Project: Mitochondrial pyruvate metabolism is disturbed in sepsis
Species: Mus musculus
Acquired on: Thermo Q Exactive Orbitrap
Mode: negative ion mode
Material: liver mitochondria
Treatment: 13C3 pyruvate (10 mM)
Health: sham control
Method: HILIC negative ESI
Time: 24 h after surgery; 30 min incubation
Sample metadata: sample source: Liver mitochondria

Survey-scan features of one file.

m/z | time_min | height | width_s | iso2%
235.973 | 0.78 | 1.7e8 | 3 | 2
234.975 | 0.78 | 1.2e8 | 3 | 38
115.921 | 0.82 | 2.0e7 | 8 | -
223.019 | 1.03 | 4.0e7 | 16 | -
387.024 | 1.05 | 6.0e7 | 12 | -
305.021 | 1.06 | 7.2e7 | 15 | 1
469.028 | 1.06 | 4.5e7 | 11 | -
551.031 | 1.06 | 3.1e7 | 10 | 4
633.035 | 1.06 | 2.4e7 | 10 | 4
141.017 | 1.07 | 2.1e8 | 9 | 1
715.037 | 1.07 | 2.3e7 | 10 | 5
141.017 | 1.11 | 2.0e8 | 7 | -
180.087 | 1.11 | 9.6e7 | 10 | 1
141.017 | 1.22 | 1.6e8 | 3 | -
180.087 | 1.25 | 3.7e7 | 5 | -
223.019 | 1.26 | 2.9e7 | 5 | -
305.021 | 1.27 | 4.0e7 | 5 | -
141.017 | 1.30 | 1.6e8 | 5 | -
305.021 | 1.30 | 4.1e7 | 4 | -
223.019 | 1.30 | 3.0e7 | 3 | -
141.017 | 1.35 | 1.5e8 | 13 | -
145.062 | 1.50 | 1.9e7 | 3 | 1
483.132 | 1.55 | 3.8e7 | 3 | 4
765.226 | 1.56 | 1.7e7 | 3 | 9
212.074 | 1.56 | 1.5e7 | 3 | -
75.916 | 1.57 | 1.9e7 | 2 | -
75.916 | 1.59 | 5.0e7 | 2 | -
75.916 | 1.60 | 6.9e7 | 2 | -
401.128 | 1.61 | 1.1e9 | 9 | 3
743.244 | 1.61 | 8.2e7 | 7 | 9
387.112 | 1.61 | 4.0e7 | 10 | 4
76.028 | 1.61 | 2.0e7 | 5 | -
683.223 | 1.62 | 1.1e9 | 8 | 7
341.106 | 1.62 | 7.1e8 | 9 | 2
75.916 | 1.62 | 7.4e7 | 3 | -
1025.333 | 1.62 | 3.4e7 | 11 | 16
75.916 | 1.66 | 3.3e7 | 2 | -
75.916 | 1.68 | 3.2e7 | 8 | -
550.180 | 1.71 | 8.3e8 | 11 | 4
893.296 | 1.72 | 2.5e7 | 13 | -
